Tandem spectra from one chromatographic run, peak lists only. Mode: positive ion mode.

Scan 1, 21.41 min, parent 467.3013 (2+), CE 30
```text
(221.1379 61)
(177.1127 202)
(155.0997 77)
(133.0863 842)
(124.0812 54)
(107.0709 55)
(102.0683 101)
(91.5957 50)
(91.5899 50)
(90.0637 59)
(89.0606 999)
(87.0449 137)
(80.0553 159)
(73.0292 112)
```

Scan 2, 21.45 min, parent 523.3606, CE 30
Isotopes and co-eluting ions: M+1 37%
```text
(523.3609 999)
(511.0752 169)
(323.4170 173)
(278.0267 138)
(200.3456 152)
(131.5325 150)
(100.4225 142)
(95.6820 145)
(91.5965 246)
(91.5907 322)
(85.6692 133)
(68.7951 134)
(62.6438 124)
```

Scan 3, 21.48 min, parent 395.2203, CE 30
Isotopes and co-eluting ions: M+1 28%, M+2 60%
```text
(384.0030 805)
(331.1765 999)
(168.0941 910)
(59.8935 680)
```

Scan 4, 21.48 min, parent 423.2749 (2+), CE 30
```text
(843.0024 115)
(367.8274 107)
(177.1107 218)
(176.6789 106)
(158.2876 111)
(134.0907 110)
(133.0863 958)
(102.0683 111)
(91.5963 178)
(91.5905 195)
(90.9775 120)
(89.0605 999)
(87.0445 140)
(80.0553 169)
```

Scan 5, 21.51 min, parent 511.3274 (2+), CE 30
```text
(479.8399 74)
(221.1394 106)
(199.1261 85)
(177.1127 260)
(172.2039 74)
(133.0863 850)
(124.0813 134)
(102.0681 103)
(91.5931 284)
(90.0638 80)
(89.0606 999)
(87.0447 124)
(80.0553 97)
(73.0291 118)
```

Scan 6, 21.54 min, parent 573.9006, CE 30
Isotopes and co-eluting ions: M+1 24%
```text
(465.9209 482)
(435.5130 463)
(324.9385 462)
(299.4074 455)
(92.4620 420)
(91.5928 999)
(75.4098 494)
(72.2487 388)
(70.1975 417)
(62.8826 357)
(58.2854 362)
```

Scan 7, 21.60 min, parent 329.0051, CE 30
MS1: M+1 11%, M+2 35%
```text
(227.0176 47)
(184.9698 262)
(174.9929 90)
(159.0418 69)
(98.9848 999)
(90.9772 54)
```

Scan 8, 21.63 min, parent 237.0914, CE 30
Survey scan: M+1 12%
```text
(195.0451 130)
(179.1434 108)
(177.0347 122)
(174.0217 84)
(167.0498 218)
(152.9979 799)
(149.0238 197)
(134.9874 358)
(130.9796 100)
(125.0031 999)
(111.9853 106)
(111.0242 108)
(106.9926 566)
(97.0083 344)
```

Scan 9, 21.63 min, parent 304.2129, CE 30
```text
(199.1696 66)
(112.1207 78)
(111.1174 999)
(69.0707 296)
```

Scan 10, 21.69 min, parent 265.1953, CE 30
```text
(225.1027 68)
(163.0279 319)
(149.0241 66)
(145.0176 116)
(139.0728 631)
(139.0553 276)
(132.0451 61)
(127.0731 538)
(102.9710 153)
(97.0082 999)
(87.0448 91)
(84.9606 537)
(78.9979 108)
(59.0501 93)
```

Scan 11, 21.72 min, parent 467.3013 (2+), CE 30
```text
(811.7654 43)
(221.1394 55)
(177.1124 262)
(155.0993 79)
(149.1179 52)
(134.0890 54)
(133.0863 800)
(124.0809 120)
(102.0681 115)
(91.5920 105)
(89.0605 999)
(87.0450 143)
(80.0553 117)
(73.0292 109)
```

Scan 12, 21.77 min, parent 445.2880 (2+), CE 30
```text
(359.0284 84)
(221.1386 77)
(177.1121 227)
(155.0995 63)
(149.1174 60)
(133.0863 817)
(107.0709 109)
(102.0683 171)
(91.5954 112)
(90.0638 68)
(89.0605 999)
(87.0447 151)
(80.0552 89)
(73.0291 123)
```

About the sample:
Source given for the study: Reticulitermes speratus
Acquired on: Q Exactive
Run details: isolate: PKMC_MT548; sex: male; organism: Reticulitermes speratus; tissue: Primary king midgut content
Repository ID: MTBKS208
